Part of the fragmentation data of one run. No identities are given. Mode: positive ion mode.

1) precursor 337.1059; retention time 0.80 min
Ion m/z,abundance %
337.105,100
279.264,13
90.978,11
234.936,11
271.025,9
221.023,8
147.045,8
173.984,7
311.001,7
277.135,6

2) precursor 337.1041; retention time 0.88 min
Ion m/z,abundance %
337.104,100
276.954,13
245.106,10
110.057,8
185.028,8
302.909,8
97.066,7

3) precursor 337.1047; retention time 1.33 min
Ion m/z,abundance %
337.103,100
321.380,11
120.992,10
290.953,9
148.897,8
276.057,8
235.134,8
125.031,7
251.852,7
201.016,6

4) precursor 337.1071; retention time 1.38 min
Ion m/z,abundance %
337.104,100
234.936,14
272.949,11
149.127,8
224.864,8
290.845,8
255.831,7
261.012,7
316.969,7
194.929,6

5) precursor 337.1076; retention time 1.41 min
Ion m/z,abundance %
337.105,100
193.082,7
192.909,7
261.932,7
292.093,7
335.188,7
145.101,6
266.992,5
272.977,5
195.051,4

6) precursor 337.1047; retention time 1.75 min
Ion m/z,abundance %
337.104,100
298.914,13
308.959,13
303.059,10
207.098,9
257.111,9
80.951,9
309.155,8
75.004,7
242.046,7

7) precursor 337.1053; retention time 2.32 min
Ion m/z,abundance %
337.109,100
302.884,10
279.148,10
299.002,9
241.016,8
224.981,8
241.043,6
189.011,6
259.976,5
187.109,5

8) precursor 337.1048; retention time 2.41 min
Ion m/z,abundance %
337.107,100
312.079,13
181.084,9
299.199,9
121.059,8
291.134,7
261.034,6
310.915,6
322.249,6
107.043,6

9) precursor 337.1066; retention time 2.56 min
Ion m/z,abundance %
111.088,100
169.046,91
281.100,91
307.069,76
237.137,64
244.897,64
258.136,64
270.041,64
284.226,64
108.041,61

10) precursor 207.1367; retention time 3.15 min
Ion m/z,abundance %
207.138,100
141.009,13
149.015,12
183.023,8
84.956,5

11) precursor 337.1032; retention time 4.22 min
Ion m/z,abundance %
337.108,100
329.061,11
237.148,10
160.008,9
278.904,9
306.903,7
162.099,7
249.073,6
221.114,5
194.984,4

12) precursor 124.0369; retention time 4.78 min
Ion m/z,abundance %
124.036,100
112.022,5

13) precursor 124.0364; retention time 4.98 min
Ion m/z,abundance %
124.038,100
113.965,9
79.053,8

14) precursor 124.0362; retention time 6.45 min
Ion m/z,abundance %
124.037,100
97.006,30
107.061,24
87.005,11

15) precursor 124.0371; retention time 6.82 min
Ion m/z,abundance %
124.088,100
123.079,13
124.031,10

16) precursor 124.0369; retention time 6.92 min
Ion m/z,abundance %
124.085,100
124.039,40
123.077,18
123.094,13

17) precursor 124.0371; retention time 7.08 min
Ion m/z,abundance %
124.037,100
83.059,18

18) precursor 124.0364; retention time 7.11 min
Ion m/z,abundance %
83.061,100
124.040,93

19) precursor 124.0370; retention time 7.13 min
Ion m/z,abundance %
124.037,100
107.014,12

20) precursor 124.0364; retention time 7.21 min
Ion m/z,abundance %
115.961,100

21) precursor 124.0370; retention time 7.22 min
Ion m/z,abundance %
124.086,100
124.040,39
123.085,14
123.962,7

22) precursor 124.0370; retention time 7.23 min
Ion m/z,abundance %
124.038,100
74.938,30

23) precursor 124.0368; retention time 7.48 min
Ion m/z,abundance %
124.035,100
83.061,57

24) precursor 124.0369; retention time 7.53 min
Ion m/z,abundance %
124.088,100
123.095,29
124.037,15
123.058,8

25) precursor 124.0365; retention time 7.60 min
Ion m/z,abundance %
124.035,100
83.059,22

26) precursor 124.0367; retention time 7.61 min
Ion m/z,abundance %
124.036,100
100.026,15

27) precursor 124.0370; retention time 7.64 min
Ion m/z,abundance %
124.087,100
123.083,17
124.035,15

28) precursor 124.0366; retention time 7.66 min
Ion m/z,abundance %
124.038,100
83.059,32

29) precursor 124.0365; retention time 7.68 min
Ion m/z,abundance %
124.036,100
83.058,30

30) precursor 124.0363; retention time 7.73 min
Ion m/z,abundance %
124.087,100
124.038,17
123.068,7
123.050,5
123.085,5

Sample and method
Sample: blank or medium control
